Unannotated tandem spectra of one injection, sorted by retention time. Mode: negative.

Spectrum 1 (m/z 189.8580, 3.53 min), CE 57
strong (>30%): 61.9883 143.8650 161.8759
medium (5-30%): 101.9518 145.9618 189.8575

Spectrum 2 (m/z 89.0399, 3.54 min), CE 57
strong (>30%): 71.0139 87.0086
medium (5-30%): 82.8703

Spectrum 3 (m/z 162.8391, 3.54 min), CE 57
strong (>30%): 162.8392
medium (5-30%): 92.9956 118.9925
weak (<5%): 142.9925

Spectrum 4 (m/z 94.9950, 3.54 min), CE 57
strong (>30%): 94.9949
medium (5-30%): 76.9702

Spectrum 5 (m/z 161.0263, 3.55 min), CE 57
strong (>30%): 115.0208 116.9285
medium (5-30%): 72.9830 99.9258 142.9251
weak (<5%): 63.0085

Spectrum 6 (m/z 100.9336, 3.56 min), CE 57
strong (>30%): 73.0484 74.9089 84.8960 100.9334

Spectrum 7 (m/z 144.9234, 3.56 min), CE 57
strong (>30%): 115.9209
medium (5-30%): 80.9958 87.0086 99.9253 104.9956

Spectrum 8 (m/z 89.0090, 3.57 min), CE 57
strong (>30%): 71.0139 87.0087
medium (5-30%): 72.9932

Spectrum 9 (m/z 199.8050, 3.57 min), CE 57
strong (>30%): 162.8393 164.8361 199.8050
medium (5-30%): 61.9885 101.1255

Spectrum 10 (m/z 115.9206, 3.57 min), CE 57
strong (>30%): 99.9258 115.9207
medium (5-30%): 74.0400
weak (<5%): 77.0048 109.1504

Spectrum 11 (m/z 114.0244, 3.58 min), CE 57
strong (>30%): 114.0246
medium (5-30%): 53.0407 68.0454 69.9991 75.9356

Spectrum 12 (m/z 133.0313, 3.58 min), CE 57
strong (>30%): 115.0205 115.9208
medium (5-30%): 91.8574

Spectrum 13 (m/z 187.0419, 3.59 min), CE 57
strong (>30%): 115.0207 187.0418
medium (5-30%): 61.9882 141.8680 159.8788
weak (<5%): 71.0138

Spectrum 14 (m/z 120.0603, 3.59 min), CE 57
strong (>30%): 76.0706 100.0372 101.0436
medium (5-30%): 61.9881 102.0497 112.8597 120.0601

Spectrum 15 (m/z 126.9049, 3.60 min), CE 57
strong (>30%): 126.9049
weak (<5%): 104.9177 118.0215

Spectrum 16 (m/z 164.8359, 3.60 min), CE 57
strong (>30%): 164.8361
medium (5-30%): 60.0524 104.9124 154.0068

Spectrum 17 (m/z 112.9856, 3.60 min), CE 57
strong (>30%): 68.9957

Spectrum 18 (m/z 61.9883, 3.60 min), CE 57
strong (>30%): 61.9882

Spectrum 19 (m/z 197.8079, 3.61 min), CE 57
strong (>30%): 160.8422 162.8391 197.8080
weak (<5%): 61.9882

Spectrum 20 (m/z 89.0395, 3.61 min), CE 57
strong (>30%): 71.0138 87.0086
medium (5-30%): 50.0746 62.0667

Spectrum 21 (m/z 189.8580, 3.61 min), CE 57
strong (>30%): 61.9882 143.8651 161.8758
medium (5-30%): 101.9522 145.9618 189.8585

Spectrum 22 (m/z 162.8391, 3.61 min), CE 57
strong (>30%): 162.8391
medium (5-30%): 92.9956 118.9923
weak (<5%): 65.9871 104.1005 142.9924

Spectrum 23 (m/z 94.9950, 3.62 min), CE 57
strong (>30%): 76.9700 94.9950
medium (5-30%): 52.5234

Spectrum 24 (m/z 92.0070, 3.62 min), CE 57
strong (>30%): 53.3378 64.7584 68.4442

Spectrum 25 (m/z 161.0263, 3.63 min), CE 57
strong (>30%): 115.0207 116.9283
medium (5-30%): 99.9258 142.9243

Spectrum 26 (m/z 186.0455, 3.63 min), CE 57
strong (>30%): 114.0244 115.0207 186.0455
medium (5-30%): 54.0003 99.9260 139.8723

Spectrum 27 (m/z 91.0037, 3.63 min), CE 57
strong (>30%): 54.8104 62.9802 63.0555 64.7708

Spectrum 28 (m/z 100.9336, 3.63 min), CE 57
strong (>30%): 100.9336
medium (5-30%): 78.9313

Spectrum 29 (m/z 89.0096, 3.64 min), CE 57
strong (>30%): 71.0139 87.0088
medium (5-30%): 72.9933

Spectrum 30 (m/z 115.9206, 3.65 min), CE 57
strong (>30%): 99.9258 115.9206
weak (<5%): 86.8593

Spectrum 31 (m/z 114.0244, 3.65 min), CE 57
strong (>30%): 114.0245
medium (5-30%): 69.9990 94.9171 101.1390

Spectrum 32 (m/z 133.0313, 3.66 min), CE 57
strong (>30%): 115.0207 115.9206
medium (5-30%): 77.9234

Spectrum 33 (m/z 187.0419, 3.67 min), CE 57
strong (>30%): 115.0207 187.0417
medium (5-30%): 61.9882 141.8678 142.9636 159.8790
weak (<5%): 71.0137 116.9957

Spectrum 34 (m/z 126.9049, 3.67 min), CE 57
strong (>30%): 126.9049
weak (<5%): 51.0185 57.2246 64.8553 74.3083

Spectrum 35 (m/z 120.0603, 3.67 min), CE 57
strong (>30%): 61.9884 76.0706 101.0437
medium (5-30%): 72.9817 120.0601

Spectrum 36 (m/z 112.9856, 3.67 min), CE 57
strong (>30%): 68.9958

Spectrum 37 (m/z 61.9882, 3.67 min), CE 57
strong (>30%): 61.9882

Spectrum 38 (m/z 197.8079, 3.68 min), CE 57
strong (>30%): 160.8424 162.8391 197.8079

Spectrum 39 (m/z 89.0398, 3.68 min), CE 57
strong (>30%): 71.0138 87.0087

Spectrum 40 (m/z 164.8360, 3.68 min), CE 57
strong (>30%): 164.8364
medium (5-30%): 51.9069 68.8854 76.6353

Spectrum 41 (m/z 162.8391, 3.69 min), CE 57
strong (>30%): 162.8391
medium (5-30%): 92.9958 118.9928
weak (<5%): 89.0245 118.9245 142.9925

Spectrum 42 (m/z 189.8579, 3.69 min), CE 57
strong (>30%): 61.9882 143.8652 161.8759
medium (5-30%): 145.9620 189.8584

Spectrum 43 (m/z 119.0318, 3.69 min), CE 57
strong (>30%): 75.0421
medium (5-30%): 68.0053 119.0326

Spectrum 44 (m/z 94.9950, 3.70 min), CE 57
strong (>30%): 94.9951
medium (5-30%): 64.8474 76.9699 78.5233

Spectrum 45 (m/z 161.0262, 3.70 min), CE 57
strong (>30%): 115.0207 116.9285
medium (5-30%): 99.9256 129.8568 142.9253
weak (<5%): 72.1058 89.8666

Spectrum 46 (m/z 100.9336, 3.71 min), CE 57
strong (>30%): 100.9334
medium (5-30%): 76.2707 77.7486 78.6331

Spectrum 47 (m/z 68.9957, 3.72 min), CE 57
strong (>30%): 68.9958
medium (5-30%): 54.4162

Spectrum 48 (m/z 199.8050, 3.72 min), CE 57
strong (>30%): 162.8390 164.8363 199.8051
medium (5-30%): 61.9882 84.9193
weak (<5%): 69.9968

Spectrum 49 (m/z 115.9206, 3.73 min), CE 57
strong (>30%): 99.9257 115.9206
weak (<5%): 55.2047 66.3231 104.2341

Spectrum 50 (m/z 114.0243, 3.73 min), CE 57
strong (>30%): 114.0246
medium (5-30%): 68.9955 69.9990 84.0945 96.0068

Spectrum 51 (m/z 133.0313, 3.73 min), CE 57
strong (>30%): 115.0205 115.9205
medium (5-30%): 56.6791 62.1264

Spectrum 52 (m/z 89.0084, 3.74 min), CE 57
strong (>30%): 71.0138 87.0087

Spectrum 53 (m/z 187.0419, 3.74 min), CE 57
strong (>30%): 115.0207 187.0417
medium (5-30%): 61.9881 116.9954 141.8680 159.8791
weak (<5%): 71.0139 99.9259 142.9637

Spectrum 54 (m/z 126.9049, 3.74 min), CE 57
strong (>30%): 126.9049
weak (<5%): 53.3281 111.7649 118.2445

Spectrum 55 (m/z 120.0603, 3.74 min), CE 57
strong (>30%): 61.9883 76.0705 101.0434
medium (5-30%): 101.9744

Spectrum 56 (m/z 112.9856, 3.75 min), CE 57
strong (>30%): 68.9958

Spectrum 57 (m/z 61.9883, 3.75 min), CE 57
strong (>30%): 61.9883

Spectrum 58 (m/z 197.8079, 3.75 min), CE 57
strong (>30%): 160.8423 162.8391 197.8081
medium (5-30%): 61.9882

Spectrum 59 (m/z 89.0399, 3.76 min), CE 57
strong (>30%): 71.0138 87.0087
medium (5-30%): 56.0236

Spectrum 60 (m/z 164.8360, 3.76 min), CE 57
strong (>30%): 164.8361
medium (5-30%): 56.2826 61.4194 121.0293 156.2127

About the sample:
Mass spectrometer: Thermo Q Exactive HF hybrid Orbitrap
Run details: run type: blank
Dataset: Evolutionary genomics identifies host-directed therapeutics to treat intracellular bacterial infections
